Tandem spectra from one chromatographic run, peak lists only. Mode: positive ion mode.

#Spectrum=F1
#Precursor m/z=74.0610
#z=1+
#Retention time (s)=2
peak_mz	Rel. Int.
55.0553	3.9
56.0506	12.2
56.0586	1.7
56.8779	1.7
57.0346	3.9
57.0709	4.1
58.0298	2.2
60.1297	1.6
62.6992	1.5
62.7414	1.7
68.2738	2.0
72.0819	16.3
74.0610	100.0

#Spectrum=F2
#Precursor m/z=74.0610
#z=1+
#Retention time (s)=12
peak_mz	Rel. Int.
51.1930	1.5
53.1697	1.6
55.0553	7.3
56.0506	11.4
57.0347	4.5
57.0459	2.6
57.0709	3.4
58.0208	1.8
72.0818	13.1
74.0611	100.0

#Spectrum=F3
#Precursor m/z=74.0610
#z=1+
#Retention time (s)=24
peak_mz	Rel. Int.
55.0553	8.7
56.0506	15.5
57.0347	2.4
57.0582	3.1
57.0710	2.7
58.0299	3.6
59.3472	1.6
63.2676	1.5
66.3999	1.8
72.0820	14.6
74.0611	100.0

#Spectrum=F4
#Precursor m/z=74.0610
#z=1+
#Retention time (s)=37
peak_mz	Rel. Int.
53.9986	2.2
55.0552	4.2
56.0505	16.5
57.0346	3.9
57.0582	3.1
57.0710	3.5
58.0297	3.5
58.8179	2.1
72.0818	20.0
74.0610	100.0

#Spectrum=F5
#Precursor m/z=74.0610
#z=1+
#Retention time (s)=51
peak_mz	Rel. Int.
54.1816	1.6
54.2822	2.1
55.0554	3.4
55.6369	2.1
56.0506	13.4
57.0345	2.8
57.0458	3.1
57.0583	1.9
58.0294	2.5
59.4758	1.7
70.1700	1.8
70.9500	2.3
72.0819	15.7
74.0611	100.0

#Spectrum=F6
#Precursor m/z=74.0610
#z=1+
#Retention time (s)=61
peak_mz	Rel. Int.
54.4653	1.8
55.0554	3.9
56.0507	16.0
57.0344	2.8
57.0585	2.7
58.0299	2.6
68.3594	2.1
71.1862	1.8
72.0820	13.8
74.0611	100.0

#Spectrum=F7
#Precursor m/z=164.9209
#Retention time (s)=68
peak_mz	Rel. Int.
62.9828	48.9
118.0794	2.5
119.0193	2.5
120.0817	9.6
142.0355	6.2
164.9203	100.0

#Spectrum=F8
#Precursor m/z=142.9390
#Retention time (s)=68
peak_mz	Rel. Int.
82.9990	2.1
101.0091	21.6
102.0098	2.9
119.0195	100.0
120.0202	16.5
121.0171	7.2
124.0250	3.0
124.9381	15.3
137.0302	23.6

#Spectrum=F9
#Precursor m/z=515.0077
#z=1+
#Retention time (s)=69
peak_mz	Rel. Int.
104.9931	71.7
186.9125	3.9
186.9962	100.0
187.9998	3.7
268.9160	10.2
268.9991	18.1

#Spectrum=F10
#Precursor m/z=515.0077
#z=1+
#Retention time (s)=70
peak_mz	Rel. Int.
104.9930	75.3
105.9965	2.8
186.9130	2.5
186.9961	100.0
187.9989	4.7
214.0069	16.0
268.9162	6.7
268.9992	16.9
270.0012	2.8
271.9672	6.0
296.0098	8.4
372.0207	2.7

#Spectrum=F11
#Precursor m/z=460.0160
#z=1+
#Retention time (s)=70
peak_mz	Rel. Int.
56.9926	2.3
92.0427	5.0
96.9224	16.7
164.9313	3.1
185.1149	2.3
214.0072	100.0
215.0099	3.6
228.0364	2.9
242.7543	2.5
296.0101	30.5
363.3704	2.5
425.9320	2.6

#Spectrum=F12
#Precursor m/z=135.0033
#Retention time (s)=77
peak_mz	Rel. Int.
62.9828	8.4
70.0659	9.2
135.0033	100.0

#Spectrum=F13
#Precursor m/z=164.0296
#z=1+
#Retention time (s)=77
peak_mz	Rel. Int.
62.9828	82.7
80.9489	13.7
82.9459	5.3
118.0797	6.1
120.0037	100.0
120.0818	3.0
148.9648	9.2
162.1131	9.2
164.0297	63.0

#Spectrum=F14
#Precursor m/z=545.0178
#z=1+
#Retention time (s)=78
peak_mz	Rel. Int.
104.9928	8.2
120.9666	2.4
134.0193	16.6
135.0035	100.0
136.0068	4.3
136.9411	15.0
160.0349	23.9
186.9957	11.7
202.9706	5.7
216.0171	4.6
217.0069	5.3
218.9450	4.0
219.0832	5.9
299.0103	8.8

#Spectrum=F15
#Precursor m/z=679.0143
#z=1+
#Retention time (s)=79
peak_mz	Rel. Int.
104.9930	42.2
160.0349	4.6
186.9961	100.0
187.9990	3.9
268.9991	87.7
269.9756	4.0
270.0021	5.5

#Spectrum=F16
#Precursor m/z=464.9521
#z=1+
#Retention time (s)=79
peak_mz	Rel. Int.
80.9488	3.5
92.0425	2.7
104.9930	9.3
120.9665	12.9
135.0036	79.4
136.0065	3.2
136.9408	100.0
138.9386	9.9
150.9767	2.8
159.0518	2.1
160.0349	94.9
161.0383	3.0
164.0296	12.9
176.0420	3.0
186.9964	3.0
187.9733	2.7
191.0405	3.3
202.9694	5.7
218.9438	7.9
219.0838	50.5
302.0471	2.9

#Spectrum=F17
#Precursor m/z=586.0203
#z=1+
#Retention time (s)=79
peak_mz	Rel. Int.
104.9931	4.1
120.9665	2.1
160.0349	42.6
164.0292	2.0
176.0089	100.0
176.0410	46.4
177.0120	4.1
177.0254	2.0
178.0067	2.4
195.9966	6.4
200.0418	10.0
257.9774	5.7
258.0113	5.1
258.0439	6.3
277.9993	14.8
279.0016	4.1
339.9808	4.1

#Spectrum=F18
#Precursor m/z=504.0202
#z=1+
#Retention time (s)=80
peak_mz	Rel. Int.
160.0348	26.1
174.0141	6.5
176.0090	100.0
176.0411	54.0
177.0117	4.8
177.0250	5.2
195.9970	9.0
200.0418	10.2
257.9785	4.7
277.9993	8.6

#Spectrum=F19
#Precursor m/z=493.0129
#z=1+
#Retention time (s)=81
peak_mz	Rel. Int.
104.9930	100.0
135.0027	2.7
160.0347	14.0
164.0296	2.5
186.9959	15.5
200.0411	2.1
247.0045	66.1
248.0055	12.1
249.0016	2.3
412.1320	6.0

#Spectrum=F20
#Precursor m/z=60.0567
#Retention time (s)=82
peak_mz	Rel. Int.
58.9962	0.8
60.0070	0.7
60.0455	14.6
60.0567	100.0
60.0819	1.3

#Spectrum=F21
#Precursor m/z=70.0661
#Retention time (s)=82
peak_mz	Rel. Int.
56.9659	1.3
58.9989	1.9
59.5222	6.4
60.0225	1.3
68.0505	1.6
68.5274	1.2
70.0662	100.0

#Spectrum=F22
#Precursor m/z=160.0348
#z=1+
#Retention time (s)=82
peak_mz	Rel. Int.
98.9762	2.1
101.0091	25.4
102.0099	2.4
119.0195	100.0
120.0203	10.5
121.0168	6.6
137.0302	18.3
138.0309	2.0
142.0357	3.3
160.0349	13.0

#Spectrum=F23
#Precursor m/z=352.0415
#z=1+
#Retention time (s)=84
peak_mz	Rel. Int.
120.0037	15.5
174.0139	11.8
189.0250	16.2
205.9864	24.1
209.0390	16.1
213.0249	3.3
223.0132	90.8
225.0265	7.9
227.0406	10.2
238.9698	4.7
239.0396	8.9
249.0165	26.4
250.0174	5.2
259.0145	5.2
263.0487	3.7
267.0262	13.4
273.0457	3.3
278.0074	3.4
288.0471	3.3
289.0432	3.4
290.0435	4.6
295.0217	50.5
296.0217	5.4
297.0209	4.5
300.0545	3.3
301.0408	26.0
307.0339	21.9
308.0522	3.7
310.9907	17.4
312.0432	4.1
316.0225	4.7
326.0632	10.3
334.0328	51.4
335.0307	52.6
336.0286	10.0
352.0462	100.0

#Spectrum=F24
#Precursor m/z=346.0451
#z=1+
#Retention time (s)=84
peak_mz	Rel. Int.
92.0415	12.5
104.9931	35.7
173.0055	9.7
191.0164	40.9
199.0403	16.6
201.0189	28.8
211.0390	9.7
216.9950	9.1
217.9802	11.5
219.0285	10.7
222.0558	7.4
225.0191	12.7
227.0161	27.5
235.0071	100.0
235.9903	33.7
243.0280	7.2
243.8420	7.2
245.0250	59.2
253.0174	17.1
256.0609	28.5
268.0620	22.8
271.0070	11.9
273.0385	7.2
274.0716	8.0
283.0065	14.8
284.0384	10.4
286.0710	14.4
289.0168	53.5
301.0161	53.9
302.0483	15.7
312.0498	45.8
319.0275	12.1
320.0592	28.4
328.0270	10.7
329.0142	13.8
330.0620	72.5

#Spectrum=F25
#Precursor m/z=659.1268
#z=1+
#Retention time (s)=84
peak_mz	Rel. Int.
92.0399	2.2
92.0449	2.9
223.0128	11.4
301.0400	3.2
330.0728	24.8
334.0343	10.0
335.0317	8.7
352.0444	100.0
353.0458	23.6
354.0394	3.3
370.0538	68.3
371.0557	18.4
372.0501	3.0
513.0438	3.4
530.0733	3.4
531.0615	2.7
532.0815	2.8
548.0796	2.3

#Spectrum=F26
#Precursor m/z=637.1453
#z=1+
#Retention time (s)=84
peak_mz	Rel. Int.
76.0226	2.9
162.0225	2.6
179.0487	10.9
201.0314	5.0
215.0496	5.0
233.0592	2.1
245.0442	7.1
273.0395	7.1
284.0736	2.2
286.0714	2.8
290.0803	7.3
304.0819	2.1
308.0927	2.0
312.0512	17.2
313.0479	4.8
330.0623	90.1
331.0621	16.1
332.0587	7.4
348.0719	100.0
349.0734	26.2
350.0713	9.2
366.0810	6.6

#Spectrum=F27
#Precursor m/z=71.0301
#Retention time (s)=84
peak_mz	Rel. Int.
50.5168	12.8
53.0396	8.4
55.0553	13.5
56.0505	14.0
56.9659	7.5
57.0584	99.3
58.9989	21.4
59.5222	72.3
60.0226	8.8
60.5209	9.1
62.0250	3.3
68.0506	4.3
68.5274	26.3
69.0458	100.0
71.0302	37.0

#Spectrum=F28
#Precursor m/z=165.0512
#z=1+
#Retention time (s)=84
peak_mz	Rel. Int.
78.9530	12.4
80.9498	3.6
101.0093	14.9
102.0723	3.5
103.0065	6.3
111.0079	2.8
117.0757	2.7
118.0798	100.0
119.0195	50.6
119.9796	12.5
120.0204	3.6
120.0813	14.6
121.0170	14.4
121.9757	9.1
122.9427	2.7
124.0250	16.4
137.0297	8.1
139.0036	2.6
139.0271	2.9
140.9532	11.5
142.0356	87.4
142.9499	3.1
143.0366	10.1
144.0327	3.3
158.9630	8.5
160.0455	11.0
160.9604	3.5

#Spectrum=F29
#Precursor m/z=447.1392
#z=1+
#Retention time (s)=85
peak_mz	Rel. Int.
227.0337	4.1
245.0432	8.5
266.0625	3.1
268.0602	6.3
273.0404	8.1
284.0731	3.5
286.0717	4.3
291.0501	3.3
296.0724	2.8
304.0821	5.0
312.0503	23.7
313.0526	5.9
330.0613	87.1
331.0634	19.3
332.0598	10.3
348.0719	100.0
349.0735	24.8
350.0699	14.6
366.0822	5.9

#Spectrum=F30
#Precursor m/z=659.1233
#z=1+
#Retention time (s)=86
peak_mz	Rel. Int.
92.0452	2.1
223.0130	10.5
301.0393	2.3
330.0735	30.7
334.0335	8.6
335.0309	8.2
352.0446	100.0
353.0449	28.4
354.0420	15.8
367.3345	2.1
370.0538	69.2
371.0560	19.5
372.0518	18.3
496.0810	2.9
498.0802	2.6
530.0666	7.5
531.0677	3.9
532.0710	8.2
548.0859	3.0
550.0844	2.9

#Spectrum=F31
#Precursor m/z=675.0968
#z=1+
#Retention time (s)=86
peak_mz	Rel. Int.
92.0402	7.7
92.0451	7.3
95.0133	5.1
150.1039	5.4
256.1994	5.7
368.0209	100.0
369.0230	21.6
386.0304	43.2
410.0384	5.6
493.0321	5.2
512.0632	9.5
529.0170	9.3
546.0491	27.9
547.0438	6.6

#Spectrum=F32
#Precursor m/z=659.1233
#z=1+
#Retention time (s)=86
peak_mz	Rel. Int.
78.8918	3.2
115.9381	3.4
176.1873	3.5
223.0134	7.8
302.2668	3.7
330.0742	37.1
334.0331	5.5
335.0309	7.6
336.0310	5.1
338.2644	3.9
352.0443	100.0
353.0436	51.2
354.0406	49.1
355.0429	3.5
370.0530	65.3
371.0553	33.9
372.0518	33.9
373.0583	3.9
410.2026	3.7
439.1281	3.3
514.0412	3.9
515.0432	4.7
531.0665	6.9
532.0637	16.1
550.0847	5.0

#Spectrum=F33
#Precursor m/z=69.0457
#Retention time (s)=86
peak_mz	Rel. Int.
56.9659	3.4
69.0458	100.0

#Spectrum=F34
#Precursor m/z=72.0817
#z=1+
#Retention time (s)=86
peak_mz	Rel. Int.
53.0397	4.4
55.0554	23.7
56.0506	5.8
56.0586	2.7
57.0584	30.5
58.0617	1.7
59.5222	2.3
72.0818	100.0

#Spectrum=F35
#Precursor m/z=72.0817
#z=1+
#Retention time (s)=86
peak_mz	Rel. Int.
53.0397	4.8
55.0554	51.6
56.0506	7.7
56.0587	6.9
57.0584	31.3
58.0618	2.0
59.5222	1.2
72.0818	100.0

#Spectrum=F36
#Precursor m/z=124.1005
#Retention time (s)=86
peak_mz	Rel. Int.
59.0688	7.0
77.0922	64.4
101.0091	26.5
102.0097	2.5
103.0069	2.4
119.0195	100.0
120.0203	10.1
121.0169	9.6

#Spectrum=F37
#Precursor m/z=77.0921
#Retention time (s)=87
peak_mz	Rel. Int.
57.0531	2.7
58.9961	10.4
59.0688	100.0
60.0577	3.4
61.0655	22.4
77.0922	60.7

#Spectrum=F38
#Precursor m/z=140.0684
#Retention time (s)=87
peak_mz	Rel. Int.
56.9658	3.4
68.9982	7.3
82.9988	2.5
97.9588	2.2
98.9762	24.7
101.0091	27.1
111.0082	3.1
116.9865	20.8
119.0195	100.0
124.0248	11.0
134.9971	9.6
137.0302	20.1

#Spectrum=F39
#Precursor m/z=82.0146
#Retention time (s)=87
peak_mz	Rel. Int.
55.0190	2.1
55.0552	2.4
56.0504	5.2
58.9989	30.0
60.0225	10.3
62.0247	12.9
63.0236	3.1
71.0302	100.0
72.0289	23.7
77.0094	12.9
79.0069	2.3
79.0549	2.1
80.0353	14.1
80.0505	2.8
82.0148	11.8

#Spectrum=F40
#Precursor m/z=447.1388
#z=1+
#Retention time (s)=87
peak_mz	Rel. Int.
227.0333	5.6
229.0503	3.2
245.0436	11.2
246.0459	2.5
266.0623	3.2
268.0604	6.0
273.0391	7.5
284.0718	3.9
286.0730	6.3
291.0494	2.7
304.0808	3.9
312.0508	22.8
313.0526	7.8
314.0470	5.8
330.0613	89.7
331.0628	30.7
332.0591	22.5
348.0719	100.0
349.0737	35.1
350.0700	25.0
366.0794	4.4
367.0830	2.3

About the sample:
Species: Homo sapiens
Acquired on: Q Exactive
Material: cultured cells
Dataset: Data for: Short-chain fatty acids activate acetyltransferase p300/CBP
